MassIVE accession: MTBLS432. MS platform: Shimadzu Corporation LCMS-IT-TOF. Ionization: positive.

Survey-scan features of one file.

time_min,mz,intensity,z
0.10,84.066,2.7e5,-
0.20,112.023,3.4e5,-
0.22,115.076,2.4e5,-
0.23,122.067,4.1e5,-
0.35,123.048,4.1e5,-
0.35,114.063,2.6e5,-
0.40,161.081,3.0e5,-
0.40,112.027,2.3e5,-
0.45,182.984,5.9e6,-
0.45,146.165,3.2e6,1
0.45,89.503,1.5e6,-
0.45,110.517,9.4e5,-
0.47,114.556,4.8e5,-
0.49,170.039,2.0e6,-
0.49,153.032,1.2e6,-
0.49,121.037,1.0e6,-
0.49,147.024,8.5e5,-
0.49,189.048,3.2e5,-
0.49,125.984,2.9e5,-
0.49,172.035,2.4e5,-
0.50,94.044,2.2e7,-
0.50,73.531,1.1e7,-
0.50,94.542,8.4e6,-
0.50,103.545,6.8e6,-
0.50,95.040,5.5e6,-
0.50,81.518,4.9e6,-
0.50,111.533,4.4e6,-
0.50,83.032,2.8e6,-
0.50,74.030,2.0e6,-
0.50,104.043,1.7e6,-
0.50,104.542,9.7e5,-
0.50,82.016,5.4e5,-
0.50,95.541,5.1e5,-
0.50,82.534,5.0e5,-
0.50,84.029,4.7e5,-
0.50,90.523,2.7e5,-
0.52,102.031,9.9e6,1
0.52,151.034,7.4e6,-
0.52,91.020,3.4e6,-
0.52,128.018,3.1e6,-
0.52,110.006,2.3e6,-
0.52,74.528,1.4e6,-
0.52,89.103,1.3e6,-
0.52,102.531,1.0e6,-
0.52,72.078,8.5e5,-
0.52,100.522,7.1e5,-
0.52,83.531,7.1e5,-
0.52,70.508,3.9e5,-
0.52,105.000,3.8e5,-
0.55,146.165,7.8e6,-
0.57,79.986,7.7e5,-
0.57,105.038,6.7e5,-
0.60,122.923,8.3e6,-
0.60,106.947,1.6e6,-
0.60,124.920,1.3e6,-
0.60,163.976,8.4e5,-
0.62,104.103,1.7e7,-
0.62,98.991,7.3e6,-
0.62,83.019,2.9e6,-
0.62,100.990,6.2e5,-
0.64,118.082,1.4e7,-
0.64,137.071,1.1e7,-
0.64,130.084,6.4e5,-
0.65,94.060,5.3e5,-
0.67,132.077,2.5e7,1
0.67,114.064,2.0e7,-
0.67,90.052,7.9e5,-
0.67,132.500,5.1e5,-
0.67,110.056,3.3e5,-
0.69,127.048,9.4e5,-
0.70,104.067,5.2e5,-
0.70,157.059,4.3e5,-
0.72,144.102,1.1e7,1
0.73,148.133,7.4e6,-
0.75,116.105,6.5e6,1
0.75,121.202,5.5e5,-
0.77,140.068,1.4e6,-
0.77,162.110,2.4e5,-
0.79,127.048,1.1e6,-
0.79,98.092,5.0e5,-
0.80,128.104,3.8e6,-
0.80,152.069,1.7e6,1
0.82,141.066,2.8e6,-
0.82,130.121,2.5e6,-
0.82,118.084,2.5e6,-
0.82,174.086,1.6e6,-
0.82,121.280,1.6e6,-
0.82,173.091,1.1e6,-
0.82,114.086,8.7e5,-
0.82,156.100,5.8e5,-
0.84,160.132,6.1e6,-
0.84,121.621,2.3e5,-
0.85,174.146,1.2e6,-
0.85,129.100,8.2e5,-
0.85,127.046,3.2e5,-
0.87,84.077,6.4e5,-
0.87,86.056,3.1e5,-
0.87,84.041,2.3e5,-
0.89,146.093,1.6e7,-
0.89,189.086,1.7e6,-
0.90,121.074,3.3e7,-
0.90,121.531,2.8e5,-
0.94,124.084,1.3e6,-
0.94,118.084,1.2e6,-
0.94,123.070,4.5e5,-
0.94,83.057,2.5e5,-
0.97,142.123,1.6e7,1
0.97,142.397,4.2e5,-
0.97,142.342,3.2e5,-
0.98,156.066,4.6e5,-
1.00,130.085,1.4e7,1
1.00,133.059,8.6e6,-
1.00,167.092,6.4e5,-
1.02,146.093,1.1e7,-
1.02,158.117,7.9e6,-
1.02,84.078,1.2e6,-
1.02,104.067,3.3e5,-
1.02,112.107,2.7e5,-
1.03,126.053,1.2e6,-
1.03,100.107,7.7e5,-
1.03,128.071,2.7e5,-
1.03,116.067,2.3e5,-
1.07,139.049,1.4e7,-
1.07,112.044,7.1e5,-
1.07,96.039,2.8e5,-
1.08,120.746,5.8e5,-
1.08,168.065,4.9e5,-
1.08,176.053,2.4e5,-
1.10,123.065,5.1e5,-
1.12,190.116,5.4e5,-
1.14,166.086,6.3e5,-
1.15,123.053,1.5e7,-
1.15,156.064,3.3e6,-
1.15,80.046,2.4e5,-
1.17,162.073,5.0e5,-
1.17,96.041,4.0e5,-
1.19,99.088,1.4e6,-
1.19,138.053,8.4e5,-
1.25,147.076,2.3e6,-
1.25,126.053,1.1e6,-
1.25,86.056,4.7e5,-
1.25,110.027,3.0e5,-
1.29,120.861,8.7e5,-
1.29,118.083,4.8e5,-
1.34,170.081,1.1e6,-
1.35,190.069,8.5e5,-
1.35,116.105,7.5e5,-
1.37,139.048,5.0e5,-
1.40,160.107,4.1e6,-
1.40,110.027,3.3e5,-
1.40,130.541,2.5e5,-
1.42,121.280,1.7e6,-
1.42,116.068,9.7e5,-
1.47,118.083,4.9e5,-
1.50,132.100,7.5e6,1
1.52,86.092,6.3e5,-
1.52,110.025,3.8e5,-
1.54,121.533,3.2e5,-
1.55,122.071,3.1e6,-
1.57,123.061,9.4e5,-
1.57,130.541,2.6e5,-
1.59,121.382,1.1e6,-
1.59,116.068,7.6e5,-
1.59,182.029,3.2e5,-
1.62,144.067,3.5e5,-
1.65,121.073,3.2e7,-
1.65,140.044,1.1e6,-
1.65,121.478,8.7e5,-
1.67,121.672,4.2e5,-
1.67,172.105,3.4e5,-
1.70,132.100,1.5e7,1
1.70,86.093,1.2e6,-
1.72,132.363,3.6e5,-
1.77,142.122,2.7e5,-
1.79,110.057,3.3e6,-
1.79,176.092,2.4e5,-
1.87,121.280,1.6e6,-
1.89,114.062,4.1e5,-
1.90,121.673,3.5e5,-
1.92,154.086,8.6e5,-
1.92,112.047,6.1e5,1
1.94,174.122,9.1e6,1
1.95,121.532,2.9e5,-
2.04,100.522,4.1e5,-
2.08,127.037,3.5e5,-
2.10,176.090,9.7e5,-
2.12,164.073,1.7e6,-
2.13,147.048,5.9e5,-
2.17,123.057,7.5e5,-
2.19,132.044,3.6e5,-
2.19,86.057,2.6e5,-
2.20,151.060,1.0e6,-
2.22,153.066,1.2e7,-
2.22,154.051,4.3e6,-
2.22,146.079,1.3e6,-
2.22,136.058,5.7e5,-
2.22,108.040,2.9e5,-
2.28,174.122,4.0e6,-
2.28,176.090,2.0e6,-
2.28,158.079,7.7e5,-
2.28,121.669,3.3e5,-
2.28,198.073,2.6e5,-
2.30,188.088,2.7e5,-
2.33,138.091,6.8e5,-
2.37,153.067,1.4e7,-
2.37,154.067,1.3e6,-
2.37,126.053,2.3e5,-
2.42,164.035,2.4e6,1
2.44,121.670,3.3e5,-
2.45,184.096,2.7e5,-
2.48,137.045,2.3e6,-
2.52,154.050,3.5e5,-
2.57,114.064,5.9e5,-
2.57,132.071,2.3e5,-
2.62,140.044,9.1e5,-
2.63,161.088,3.3e5,-
2.63,121.673,3.0e5,-
2.65,120.893,1.1e6,-
2.72,174.147,1.3e6,-
2.73,88.109,3.9e6,1
2.75,121.293,4.0e5,-
2.75,148.096,3.6e5,-
2.80,121.668,3.0e5,-
2.92,121.341,9.7e5,-
2.94,193.106,4.1e5,-
2.98,130.541,5.9e5,-
3.03,91.020,4.6e5,-
3.05,110.024,8.1e5,-
3.05,123.059,6.9e5,-
3.07,100.522,5.0e5,-
3.08,153.065,3.8e5,-
3.10,190.105,9.0e5,-
3.10,121.659,2.9e5,-
3.12,172.095,1.0e6,-
3.12,121.336,8.9e5,3
3.12,166.048,2.3e5,-
3.13,144.064,1.9e6,-
3.13,121.200,4.7e5,-
3.20,146.080,8.2e5,-
3.22,169.133,4.0e5,-
3.23,161.080,4.5e5,-
3.27,111.533,7.2e5,-
3.27,102.032,5.1e5,-
3.28,123.056,5.2e5,-
3.28,114.063,4.5e5,-
3.32,141.053,6.0e5,-
3.33,177.099,6.4e5,-
3.35,123.060,6.4e5,-
3.35,182.117,2.5e5,-
3.44,183.111,8.1e5,-
3.48,146.082,1.5e7,-
3.48,168.063,1.3e6,-
3.48,147.082,1.3e6,-
3.48,123.057,6.9e5,-
3.48,128.067,2.3e5,-
3.52,76.037,3.9e5,-
3.55,138.090,6.4e5,-
3.58,112.071,2.3e5,-
3.60,166.084,5.5e6,1
3.60,120.078,1.2e6,-
3.62,108.077,2.3e5,-
3.65,140.044,5.3e5,-
3.65,146.602,2.6e5,-
3.70,130.072,3.7e5,-
3.77,111.533,9.3e5,-
3.80,121.286,9.1e5,-
3.80,121.325,7.2e5,-
3.80,166.085,6.1e5,-
3.82,190.105,1.3e6,-
3.82,172.094,3.6e5,-
3.92,123.055,5.8e5,-
3.94,102.032,6.9e5,-
4.00,190.105,2.0e6,1
4.00,172.095,1.4e6,-
4.00,140.042,3.6e5,-
4.00,122.546,2.4e5,-
4.02,121.281,9.2e5,-
4.02,114.063,5.2e5,-
4.07,178.052,4.1e6,-
4.13,151.060,3.2e6,-
4.13,158.027,1.1e6,-
4.13,170.044,5.5e5,-
4.17,199.105,6.6e5,-
4.17,123.059,5.1e5,-
4.22,158.081,2.8e6,-
4.22,171.064,2.2e6,-
4.22,120.848,5.8e5,-
4.24,188.090,1.4e6,-
4.24,160.097,1.1e6,-
4.25,100.072,3.9e5,-
4.25,103.064,2.8e5,-
4.27,126.089,6.2e5,-
4.29,124.073,4.3e5,-
4.29,84.061,3.8e5,-
4.32,127.037,8.5e5,-
4.33,176.090,1.8e6,-
4.37,178.053,4.9e5,-
4.37,158.078,3.9e5,-
4.42,154.060,1.4e6,-
4.42,140.044,4.4e5,-
4.42,137.047,2.3e5,-
4.44,121.277,7.7e5,-
4.44,91.019,4.8e5,-
4.44,111.019,2.3e5,-
4.47,190.105,1.4e6,-
4.49,118.080,2.5e5,-
4.54,121.201,4.6e5,-
4.54,114.063,4.0e5,-
4.54,180.064,3.4e5,-
4.58,160.095,2.3e5,-
4.62,100.522,4.9e5,-
4.62,91.020,4.2e5,-
4.62,122.545,2.7e5,-
4.64,130.541,6.4e5,-
4.65,119.520,3.0e5,-
4.70,84.059,2.7e5,-
4.72,183.063,6.3e5,-
4.72,165.054,5.0e5,-
4.75,195.075,2.9e6,-
4.75,196.061,2.2e6,-
4.75,120.041,1.5e6,-
4.75,123.055,6.2e5,-
4.82,153.065,3.1e5,-
4.85,111.533,1.1e6,-
4.85,112.026,2.5e5,-
4.87,192.099,3.2e5,-
4.87,126.052,2.7e5,-
4.90,121.202,4.7e5,-
4.90,111.019,2.6e5,-
4.92,102.032,9.5e5,-
4.92,140.044,2.8e5,-
5.02,184.094,6.8e5,-
5.02,103.063,3.6e5,-
5.05,115.073,6.8e5,-
5.05,126.090,2.6e5,-
5.07,172.095,3.5e5,-
5.08,110.020,7.6e5,-
5.08,119.520,2.8e5,-
5.14,190.106,2.8e5,-
5.15,111.018,2.5e5,-
5.19,132.054,2.8e5,-
5.19,153.065,2.4e5,-
5.20,122.545,3.2e5,-
5.20,171.149,2.7e5,-
5.22,84.062,3.0e5,-
5.25,84.060,2.8e5,-
5.29,190.106,6.1e6,1
5.29,172.095,7.1e5,-
5.29,165.060,2.3e5,-
5.32,188.089,2.2e6,-
5.35,160.097,9.2e6,-
5.35,182.076,2.5e5,-
5.37,127.037,7.1e5,-
5.39,158.081,4.1e6,1
5.39,132.044,8.1e5,-
5.39,180.062,3.3e5,-
5.40,113.051,2.2e5,-
5.45,144.084,1.8e7,1
5.45,144.360,5.0e5,-
5.45,144.306,4.2e5,-
5.47,115.041,1.0e6,-
5.47,116.052,3.8e5,-
5.49,120.895,3.8e5,-
5.52,122.546,2.9e5,-
5.54,100.522,4.9e5,-
5.55,158.081,6.9e6,1
5.55,180.059,5.3e5,-
5.57,180.062,4.0e5,-
5.60,105.036,4.0e5,-
5.62,132.044,4.1e6,1
5.62,178.047,2.8e6,-
5.62,104.044,6.3e5,-
5.62,95.044,3.9e5,-
5.65,160.097,9.6e6,1
5.65,76.036,2.8e5,-
5.74,181.060,9.1e6,-
5.74,135.053,1.2e6,-
5.74,96.041,4.8e5,-
5.79,190.047,5.6e5,-
5.79,164.038,2.9e5,-
5.79,127.038,2.4e5,-
5.80,151.038,1.3e6,-
5.80,192.070,2.3e5,-
5.82,138.052,8.6e5,-
5.85,175.124,1.0e6,1
5.85,165.053,4.4e5,-
5.89,112.029,2.7e5,-
5.89,153.064,2.5e5,-
5.90,100.522,5.4e5,-
5.90,130.541,5.2e5,-
5.90,121.323,4.4e5,-
5.90,119.520,3.6e5,-
5.92,140.047,2.3e5,-
5.95,91.020,5.3e5,-
5.95,122.545,4.1e5,-
5.97,102.032,1.1e6,-
5.97,110.019,8.7e5,-
5.97,111.017,2.8e5,-
5.97,112.027,2.5e5,-
6.00,103.544,2.4e5,-
